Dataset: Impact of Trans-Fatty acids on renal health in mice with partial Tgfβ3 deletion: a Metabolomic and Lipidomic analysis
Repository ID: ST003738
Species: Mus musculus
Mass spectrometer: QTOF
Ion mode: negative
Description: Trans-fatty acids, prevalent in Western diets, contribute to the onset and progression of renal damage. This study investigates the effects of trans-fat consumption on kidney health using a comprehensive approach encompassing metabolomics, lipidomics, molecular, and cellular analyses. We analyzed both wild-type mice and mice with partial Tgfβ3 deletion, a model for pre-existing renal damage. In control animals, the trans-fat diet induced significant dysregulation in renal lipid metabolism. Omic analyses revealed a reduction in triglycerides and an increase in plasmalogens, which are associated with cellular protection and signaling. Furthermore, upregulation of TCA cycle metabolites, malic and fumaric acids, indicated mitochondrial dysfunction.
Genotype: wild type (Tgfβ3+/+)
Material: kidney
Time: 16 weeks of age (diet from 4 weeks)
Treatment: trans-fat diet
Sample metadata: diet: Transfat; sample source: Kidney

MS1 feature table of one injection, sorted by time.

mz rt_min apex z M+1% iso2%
751.541 18.45 9.8e2 1 67 -
57.951 18.45 8.6e2 - - -
755.492 18.46 3.2e3 1 47 44
748.536 18.46 1.8e3 1 57 -
734.590 18.46 1.3e3 1 55 -
181.926 18.48 8.5e2 - - -
790.550 18.50 1.6e3 - - -
974.620 18.51 2.0e3 - - -
1110.175 18.53 1.1e3 - - -
850.445 18.53 1.1e3 - - -
381.232 18.53 8.9e2 - - -
839.573 18.55 1.5e3 - - -
975.623 18.56 1.4e3 - - -
330.951 18.56 9.7e2 - - -
829.096 18.56 8.8e2 - - -
976.604 18.58 9.5e2 - - -
176.951 18.58 9.5e2 - - -
142.897 18.60 1.2e3 - - -
818.629 18.63 1.3e3 - - -
848.651 18.66 8.8e2 - - -
1051.942 18.68 9.0e2 - - -
713.593 18.70 1.1e3 - - -
148.901 18.70 9.7e2 - - -
839.568 18.71 1.3e3 - - -
1127.168 18.71 1.1e3 - - -
710.613 18.71 1.1e3 - - -
478.975 18.71 8.3e2 - - -
760.607 18.73 1.1e3 - - -
607.039 18.73 1.1e3 - - -
160.976 18.73 9.2e2 - - -
121.029 18.75 1.1e3 - - -
97.932 18.75 9.9e2 - - -
796.960 18.75 9.4e2 - - -
792.416 18.76 1.6e3 1 45 74
681.057 18.76 1.1e3 1 60 -
802.444 18.78 1.4e3 - - -
117.931 18.78 9.2e2 - - -
812.473 18.80 9.8e2 - - -
128.933 18.80 8.7e2 - - -
295.990 18.80 8.4e2 - - -
